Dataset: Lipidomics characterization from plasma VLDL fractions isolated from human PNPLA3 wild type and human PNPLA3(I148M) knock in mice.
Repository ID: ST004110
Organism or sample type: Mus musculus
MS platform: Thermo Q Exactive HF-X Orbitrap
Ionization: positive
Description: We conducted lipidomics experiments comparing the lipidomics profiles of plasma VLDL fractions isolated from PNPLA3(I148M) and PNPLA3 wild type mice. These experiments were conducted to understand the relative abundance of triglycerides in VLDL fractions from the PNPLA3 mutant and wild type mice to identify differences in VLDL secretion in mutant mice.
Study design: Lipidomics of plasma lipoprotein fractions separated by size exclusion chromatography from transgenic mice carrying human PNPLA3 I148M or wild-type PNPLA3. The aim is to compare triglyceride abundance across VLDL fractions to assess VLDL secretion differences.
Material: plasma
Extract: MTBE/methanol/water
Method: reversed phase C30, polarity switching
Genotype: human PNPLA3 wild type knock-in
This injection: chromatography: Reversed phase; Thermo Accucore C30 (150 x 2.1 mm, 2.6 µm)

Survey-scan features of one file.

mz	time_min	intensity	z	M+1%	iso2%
321.2398	16.94	1.0e5	-	-	-
252.1811	16.95	1.6e5	-	-	-
343.2457	16.95	1.2e5	-	-	-
668.6178	16.95	1.2e5	-	-	-
726.6113	16.97	1.2e5	-	-	-
210.0852	16.97	1.1e5	-	-	-
240.1080	16.97	9.9e4	-	-	-
297.2034	16.98	1.9e5	-	-	-
378.3212	16.98	1.6e5	-	-	-
258.1562	16.98	1.3e5	-	-	-
973.3028	17.00	2.8e5	-	-	-
578.5710	17.00	1.4e5	-	-	-
790.5897	17.00	1.3e5	-	-	-
263.1494	17.00	1.2e5	-	-	-
744.6737	17.00	1.2e5	-	-	-
975.3008	17.01	3.5e5	1	66	-
974.3009	17.01	3.2e5	-	-	-
948.2859	17.01	2.9e5	1	58	-
226.5599	17.01	1.7e5	-	-	-
282.1176	17.01	1.5e5	-	-	-
689.6439	17.01	1.2e5	-	-	-
204.1240	17.01	1.2e5	-	-	-
250.1298	17.01	1.0e5	-	-	-
541.4512	17.03	1.3e5	-	-	-
340.3324	17.03	1.3e5	-	-	-
437.1934	17.03	1.3e5	-	-	-
228.1169	17.03	1.3e5	-	-	-
217.1197	17.03	1.2e5	-	-	-
409.3720	17.03	1.1e5	-	-	-
321.2643	17.03	1.1e5	-	-	-
210.0986	17.03	1.1e5	-	-	-
407.3355	17.03	1.0e5	-	-	-
248.1242	17.04	1.9e5	-	-	-
295.2242	17.04	1.4e5	-	-	-
311.1447	17.04	1.3e5	-	-	-
211.1441	17.04	1.2e5	-	-	-
542.4271	17.04	1.2e5	-	-	-
392.2882	17.04	1.1e5	-	-	-
633.6302	17.04	1.0e5	-	-	-
227.2118	17.06	1.4e5	-	-	-
277.2021	17.06	1.3e5	-	-	-
224.7770	17.06	1.3e5	-	-	-
748.5219	17.06	1.2e5	-	-	-
667.6633	17.06	1.1e5	-	-	-
272.1855	17.06	1.1e5	-	-	-
723.5147	17.07	1.4e5	-	-	-
321.2037	17.07	1.3e5	-	-	-
246.1204	17.07	1.3e5	-	-	-
353.2296	17.07	1.2e5	-	-	-
339.2139	17.07	1.1e5	-	-	-
466.3754	17.07	9.8e4	-	-	-
267.1930	17.10	1.4e5	-	-	-
432.2384	17.10	1.2e5	-	-	-
335.2191	17.10	1.2e5	-	-	-
248.1868	17.10	1.0e5	-	-	-
364.3056	17.12	1.7e5	-	-	-
270.1559	17.12	1.3e5	-	-	-
240.1900	17.12	1.3e5	-	-	-
278.2690	17.12	1.2e5	-	-	-
251.1254	17.12	1.2e5	-	-	-
409.1981	17.12	1.0e5	-	-	-
552.4779	17.13	4.6e5	1	53	-
229.1047	17.13	1.5e5	-	-	-
747.5239	17.13	1.2e5	-	-	-
272.9698	17.13	1.2e5	-	-	-
496.3852	17.13	1.1e5	-	-	-
203.1504	17.15	1.6e5	-	-	-
668.6181	17.15	1.3e5	-	-	-
381.3405	17.15	1.1e5	-	-	-
754.6952	17.16	1.9e5	-	-	-
281.1722	17.16	1.5e5	-	-	-
341.1571	17.16	1.2e5	-	-	-
278.1601	17.16	1.2e5	-	-	-
207.1492	17.16	1.0e5	-	-	-
961.8321	17.17	4.0e5	1	57	-
940.8533	17.17	3.7e5	1	52	-
939.8497	17.17	3.6e5	-	-	-
267.1568	17.17	1.7e5	-	-	-
522.5081	17.17	1.3e5	-	-	-
619.5961	17.17	1.2e5	-	-	-
249.1464	17.17	1.1e5	-	-	-
729.6876	17.19	2.7e5	1	57	-
413.3239	17.19	1.3e5	-	-	-
919.8806	17.19	1.3e5	-	-	-
798.7203	17.19	1.1e5	-	-	-
201.1234	17.19	1.1e5	-	-	-
563.4439	17.20	3.3e5	1	40	-
558.4886	17.20	3.2e5	1	41	-
753.6138	17.20	1.3e5	-	-	-
549.4850	17.22	2.6e5	-	-	-
717.6145	17.22	1.7e5	-	-	-
241.0697	17.23	1.4e5	-	-	-
360.3237	17.23	1.3e5	-	-	-
541.4509	17.23	1.2e5	-	-	-
390.2981	17.23	1.2e5	-	-	-
349.2347	17.23	1.1e5	-	-	-
311.2558	17.25	1.5e5	-	-	-
726.6115	17.25	1.2e5	-	-	-
279.1575	17.25	1.1e5	-	-	-
272.9697	17.25	1.1e5	-	-	-
